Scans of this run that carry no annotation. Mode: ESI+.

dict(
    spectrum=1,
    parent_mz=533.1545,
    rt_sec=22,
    mz_values=[97.029, 182.033, 191.038, 200.044, 233.050, 261.029, 263.061, 272.066, 279.038, 281.070, 321.052, 332.087, 344.085, 353.091, 362.095, 363.061, 363.095, 381.074],
    intensity_values=[0.04, 0.26, 0.48, 0.20, 0.04, 0.06, 0.37, 0.45, 0.08, 0.28, 0.20, 0.05, 0.07, 0.44, 1.00, 0.04, 0.13, 0.04]
)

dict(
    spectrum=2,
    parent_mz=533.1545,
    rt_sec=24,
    mz_values=[97.029, 182.034, 191.039, 200.044, 251.060, 261.027, 263.060, 272.066, 279.037, 281.069, 321.050, 323.081, 332.083, 344.084, 353.090, 362.096, 363.060, 363.098],
    intensity_values=[0.04, 0.14, 0.37, 0.22, 0.05, 0.11, 0.30, 0.48, 0.12, 0.19, 0.13, 0.04, 0.06, 0.09, 0.34, 1.00, 0.05, 0.08]
)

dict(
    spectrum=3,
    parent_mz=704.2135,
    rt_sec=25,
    mz_values=[145.050, 163.060, 164.064, 204.089, 263.063, 272.066, 281.070, 325.113, 343.124, 353.091, 362.097, 363.098, 365.105, 366.108],
    intensity_values=[0.04, 0.11, 0.01, 0.01, 0.01, 0.03, 0.02, 0.05, 0.02, 0.03, 0.27, 0.02, 1.00, 0.06]
)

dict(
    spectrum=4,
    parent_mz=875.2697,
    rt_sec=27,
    mz_values=[204.088, 272.068, 281.071, 353.096, 362.098, 363.101, 364.093, 533.153, 533.655, 534.158],
    intensity_values=[0.01, 0.01, 0.02, 0.02, 1.00, 0.06, 0.03, 0.11, 0.06, 0.02]
)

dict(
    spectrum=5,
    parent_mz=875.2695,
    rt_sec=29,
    mz_values=[204.086, 272.063, 281.070, 353.093, 362.098, 363.100, 364.094, 366.136, 533.154, 533.654, 534.163],
    intensity_values=[0.01, 0.01, 0.01, 0.03, 1.00, 0.08, 0.01, 0.01, 0.15, 0.08, 0.02]
)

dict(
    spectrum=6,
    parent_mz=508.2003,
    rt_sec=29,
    mz_values=[103.053, 104.059, 120.081, 121.085, 127.040, 131.049, 145.050, 146.054, 149.059, 163.057, 166.086, 167.088, 168.088, 186.076, 204.082, 279.041, 365.110, 366.111],
    intensity_values=[0.04, 0.02, 1.00, 0.08, 0.04, 0.08, 0.05, 0.02, 0.06, 0.03, 0.81, 0.10, 0.02, 0.02, 0.02, 0.02, 0.11, 0.02]
)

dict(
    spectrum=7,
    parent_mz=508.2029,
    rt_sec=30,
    mz_values=[91.041, 103.053, 120.081, 121.064, 121.085, 131.051, 138.053, 149.056, 149.120, 163.084, 166.086, 167.090, 182.037, 191.043, 204.088, 279.039, 347.086, 365.108],
    intensity_values=[0.02, 0.03, 1.00, 0.01, 0.09, 0.04, 0.02, 0.04, 0.01, 0.01, 0.75, 0.06, 0.01, 0.01, 0.01, 0.02, 0.01, 0.07]
)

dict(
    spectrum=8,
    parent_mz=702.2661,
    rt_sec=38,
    mz_values=[127.037, 145.050, 163.059, 200.044, 240.135, 263.058, 269.017, 272.066, 279.048, 281.067, 321.048, 325.115, 343.125, 353.089, 357.215, 358.219, 362.097, 365.104],
    intensity_values=[0.07, 0.10, 0.29, 0.03, 0.04, 0.03, 0.03, 0.06, 0.03, 0.04, 0.04, 0.15, 0.07, 0.17, 0.21, 0.05, 1.00, 0.23]
)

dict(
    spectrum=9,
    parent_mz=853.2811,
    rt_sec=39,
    mz_values=[144.066, 168.064, 186.075, 204.090, 205.086, 276.098, 304.970, 365.104, 366.139, 367.136, 425.990, 435.677, 459.043, 493.117, 511.166, 512.172, 513.170, 568.930],
    intensity_values=[0.05, 0.10, 0.04, 0.10, 0.04, 0.04, 0.03, 0.19, 0.22, 0.05, 0.04, 0.04, 0.03, 0.03, 1.00, 0.16, 0.06, 0.04]
)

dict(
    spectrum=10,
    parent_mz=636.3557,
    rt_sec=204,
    mz_values=[110.071, 159.113, 183.149, 205.120, 208.107, 209.093, 252.110, 294.181, 363.206, 393.214, 420.232, 420.732, 448.229, 468.758, 525.305, 588.349, 627.352, 627.854],
    intensity_values=[1.00, 0.38, 0.57, 0.49, 0.72, 0.60, 0.67, 0.55, 0.52, 0.61, 0.95, 0.89, 0.89, 0.45, 0.37, 0.73, 0.68, 0.36]
)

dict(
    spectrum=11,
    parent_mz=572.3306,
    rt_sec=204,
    mz_values=[183.148, 205.116, 211.146, 212.146, 252.110, 263.138, 282.183, 294.190, 308.182, 308.684, 365.204, 365.709, 413.727, 414.234, 448.230, 478.303, 479.310, 519.269],
    intensity_values=[1.00, 0.19, 0.48, 0.20, 0.40, 0.15, 0.45, 0.21, 0.31, 0.30, 0.77, 0.16, 0.30, 0.34, 0.37, 0.22, 0.19, 0.31]
)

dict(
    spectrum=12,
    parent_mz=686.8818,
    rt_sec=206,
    mz_values=[119.081, 183.149, 195.076, 205.122, 211.145, 230.113, 252.110, 282.180, 334.188, 365.206, 413.730, 415.254, 448.230, 456.276, 519.267, 572.327, 572.829, 666.355],
    intensity_values=[0.51, 0.56, 0.45, 0.19, 0.54, 1.00, 0.32, 0.38, 0.22, 0.34, 0.20, 0.19, 0.25, 0.24, 0.20, 0.32, 0.20, 0.15]
)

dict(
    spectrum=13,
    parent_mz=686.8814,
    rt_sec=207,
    mz_values=[110.072, 119.082, 183.150, 195.078, 205.114, 211.144, 230.113, 252.108, 282.183, 365.203, 413.731, 415.255, 448.233, 478.307, 572.325, 572.829, 615.365, 666.358],
    intensity_values=[0.29, 0.54, 0.60, 0.32, 0.14, 0.43, 1.00, 0.16, 0.23, 0.37, 0.20, 0.15, 0.29, 0.13, 0.41, 0.24, 0.14, 0.13]
)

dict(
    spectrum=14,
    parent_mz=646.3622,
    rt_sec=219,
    mz_values=[115.087, 169.133, 171.148, 197.130, 198.125, 199.111, 199.145, 226.120, 227.103, 245.134, 248.161, 261.092, 296.196, 340.188, 411.225, 422.237, 575.826, 600.268],
    intensity_values=[0.24, 0.28, 0.81, 0.35, 0.23, 0.70, 0.97, 0.90, 1.00, 0.20, 0.32, 0.24, 0.28, 0.40, 0.23, 0.24, 0.22, 0.24]
)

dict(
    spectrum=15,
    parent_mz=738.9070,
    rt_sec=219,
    mz_values=[115.092, 147.113, 183.148, 198.124, 211.143, 212.143, 226.117, 227.102, 244.164, 310.211, 340.187, 452.218, 535.318, 584.306, 584.809, 600.265, 699.336, 738.910],
    intensity_values=[0.20, 0.11, 0.29, 0.38, 1.00, 0.12, 0.69, 0.19, 0.99, 0.34, 0.46, 0.15, 0.11, 0.32, 0.20, 0.40, 0.14, 0.96]
)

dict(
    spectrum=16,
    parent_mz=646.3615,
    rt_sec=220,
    mz_values=[115.087, 129.101, 169.132, 171.150, 197.125, 198.124, 199.111, 199.144, 226.120, 226.155, 227.102, 248.161, 261.090, 312.228, 340.186, 422.238, 508.351, 644.006],
    intensity_values=[0.19, 0.52, 0.43, 0.55, 0.23, 0.32, 0.30, 1.00, 0.51, 0.36, 0.99, 0.19, 0.21, 0.21, 0.49, 0.40, 0.22, 0.29]
)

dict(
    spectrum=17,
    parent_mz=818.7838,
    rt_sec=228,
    mz_values=[136.077, 169.132, 171.150, 198.124, 199.144, 200.144, 211.145, 226.121, 226.156, 227.103, 227.123, 312.227, 340.192, 649.338, 649.663, 715.042, 752.399, 752.733],
    intensity_values=[0.18, 0.30, 0.68, 0.18, 1.00, 0.16, 0.16, 0.73, 0.19, 0.36, 0.19, 0.24, 0.17, 0.22, 0.16, 0.18, 0.25, 0.28]
)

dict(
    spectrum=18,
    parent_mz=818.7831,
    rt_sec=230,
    mz_values=[115.087, 136.075, 169.133, 171.149, 197.130, 198.125, 199.144, 200.146, 211.144, 226.119, 226.154, 227.100, 310.211, 312.229, 340.188, 752.408, 752.744, 753.069],
    intensity_values=[0.14, 0.11, 0.22, 0.53, 0.16, 0.31, 1.00, 0.14, 0.15, 0.73, 0.11, 0.17, 0.11, 0.12, 0.10, 0.11, 0.14, 0.15]
)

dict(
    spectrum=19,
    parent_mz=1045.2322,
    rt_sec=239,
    mz_values=[132.078, 169.134, 197.128, 226.083, 243.108, 280.166, 372.153, 426.236, 448.231, 485.235, 572.328, 598.318, 711.401, 782.905, 783.410, 784.945, 785.446, 862.477],
    intensity_values=[0.37, 0.49, 0.41, 0.43, 0.79, 0.58, 1.00, 0.60, 0.35, 0.69, 0.50, 0.56, 0.39, 0.34, 0.44, 0.46, 0.53, 0.56]
)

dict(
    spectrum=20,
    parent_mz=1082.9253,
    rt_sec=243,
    mz_values=[228.133, 280.165, 298.174, 356.187, 415.254, 426.233, 468.213, 485.238, 572.331, 711.399, 729.406, 758.412, 784.951, 785.444, 839.966, 862.475, 863.482, 1082.935],
    intensity_values=[0.45, 0.50, 0.56, 0.51, 0.56, 0.73, 0.42, 0.74, 0.77, 0.51, 0.63, 0.44, 0.77, 0.55, 0.43, 1.00, 0.52, 0.61]
)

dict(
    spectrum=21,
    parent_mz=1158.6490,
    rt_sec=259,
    mz_values=[197.124, 199.180, 227.174, 228.136, 298.175, 426.234, 485.232, 582.355, 711.402, 729.404, 784.949, 785.441, 862.475, 871.497, 953.031, 1143.652, 1144.671, 1158.658],
    intensity_values=[0.26, 0.43, 1.00, 0.19, 0.24, 0.33, 0.18, 0.18, 0.19, 0.19, 0.23, 0.25, 0.23, 0.20, 0.19, 0.65, 0.24, 0.20]
)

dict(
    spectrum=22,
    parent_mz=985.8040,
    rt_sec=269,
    mz_values=[169.135, 183.153, 197.127, 252.108, 280.167, 298.179, 316.188, 325.187, 396.225, 426.236, 448.230, 522.800, 567.288, 622.399, 729.401, 735.410, 763.405, 764.414],
    intensity_values=[0.59, 0.49, 0.77, 0.52, 0.75, 0.40, 0.35, 1.00, 0.70, 0.40, 0.44, 0.62, 0.32, 0.47, 0.59, 0.33, 0.51, 0.33]
)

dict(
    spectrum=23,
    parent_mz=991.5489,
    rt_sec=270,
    mz_values=[136.077, 143.118, 169.134, 197.128, 205.118, 230.113, 280.168, 298.178, 325.187, 396.224, 426.232, 448.229, 509.304, 572.323, 608.375, 622.393, 729.400, 862.478],
    intensity_values=[0.40, 0.42, 1.00, 0.98, 0.49, 0.47, 0.67, 0.49, 0.71, 0.69, 0.53, 0.64, 0.50, 0.48, 0.52, 0.46, 0.67, 0.63]
)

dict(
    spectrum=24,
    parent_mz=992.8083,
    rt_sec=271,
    mz_values=[169.134, 197.129, 205.119, 230.115, 252.109, 280.165, 282.180, 298.177, 325.186, 396.223, 426.235, 448.228, 509.313, 572.331, 572.828, 721.460, 729.401, 862.476],
    intensity_values=[1.00, 0.87, 0.77, 0.44, 0.46, 0.45, 0.44, 0.43, 0.59, 0.96, 0.57, 0.44, 0.59, 0.64, 0.41, 0.39, 0.61, 0.51]
)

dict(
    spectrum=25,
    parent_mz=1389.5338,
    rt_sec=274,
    mz_values=[183.149, 184.148, 185.163, 211.146, 213.160, 226.119, 310.214, 354.179, 395.305, 423.295, 436.256, 453.240, 552.315, 762.462, 1283.960, 1284.434, 1336.477, 1389.539],
    intensity_values=[0.66, 0.27, 0.28, 0.45, 0.31, 0.46, 1.00, 0.22, 0.19, 0.69, 0.25, 0.62, 0.65, 0.22, 0.28, 0.25, 0.28, 0.83]
)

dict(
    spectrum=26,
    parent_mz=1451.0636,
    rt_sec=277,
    mz_values=[164.106, 277.192, 278.192, 305.187, 306.188, 402.238, 515.322, 516.326, 862.480, 863.480, 1436.801, 1437.058, 1437.311, 1437.561, 1437.816, 1438.064, 1438.309, 1438.566],
    intensity_values=[0.13, 1.00, 0.24, 0.90, 0.16, 0.10, 0.48, 0.13, 0.10, 0.11, 0.12, 0.29, 0.62, 0.58, 0.53, 0.54, 0.27, 0.17]
)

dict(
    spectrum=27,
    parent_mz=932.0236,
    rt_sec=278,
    mz_values=[110.072, 129.100, 183.152, 211.145, 226.119, 226.156, 245.128, 268.132, 326.207, 475.783, 484.785, 507.222, 640.372, 640.883, 641.395, 753.441, 754.448, 932.019],
    intensity_values=[0.57, 0.29, 0.56, 1.00, 0.51, 0.30, 0.36, 0.25, 0.56, 0.29, 0.30, 0.58, 0.48, 0.32, 0.27, 0.44, 0.35, 0.47]
)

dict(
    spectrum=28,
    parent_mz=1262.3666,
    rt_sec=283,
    mz_values=[169.097, 183.150, 211.144, 226.118, 233.128, 268.164, 318.144, 340.168, 367.234, 410.236, 453.246, 473.238, 480.320, 578.299, 973.498, 1071.556, 1072.058, 1072.562],
    intensity_values=[0.50, 0.83, 0.71, 0.87, 0.47, 0.75, 0.46, 0.45, 0.77, 0.98, 0.49, 0.51, 0.48, 0.56, 0.48, 0.68, 1.00, 0.99]
)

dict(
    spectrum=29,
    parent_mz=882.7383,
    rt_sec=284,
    mz_values=[120.080, 129.103, 136.077, 183.148, 198.123, 211.144, 217.135, 226.119, 227.104, 233.127, 245.130, 268.163, 340.182, 410.238, 453.243, 473.241, 480.320, 578.293],
    intensity_values=[0.24, 0.24, 0.29, 0.54, 0.29, 0.52, 0.27, 1.00, 0.41, 0.25, 0.27, 0.38, 0.46, 0.30, 0.27, 0.29, 0.24, 0.22]
)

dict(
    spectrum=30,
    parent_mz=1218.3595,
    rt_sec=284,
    mz_values=[136.078, 183.152, 185.129, 226.115, 280.167, 282.180, 298.175, 298.211, 323.172, 354.175, 426.231, 448.233, 572.324, 620.374, 729.403, 862.485, 1143.657, 1144.648],
    intensity_values=[0.35, 0.35, 0.61, 0.39, 0.31, 0.38, 0.32, 0.35, 0.51, 0.35, 0.33, 0.29, 0.41, 0.36, 0.29, 0.38, 1.00, 0.53]
)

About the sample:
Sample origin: Homo sapiens
Instrument: maXis
Material: breast milk
Extract: methanol-water (4:1)
Clinical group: healthy
Method: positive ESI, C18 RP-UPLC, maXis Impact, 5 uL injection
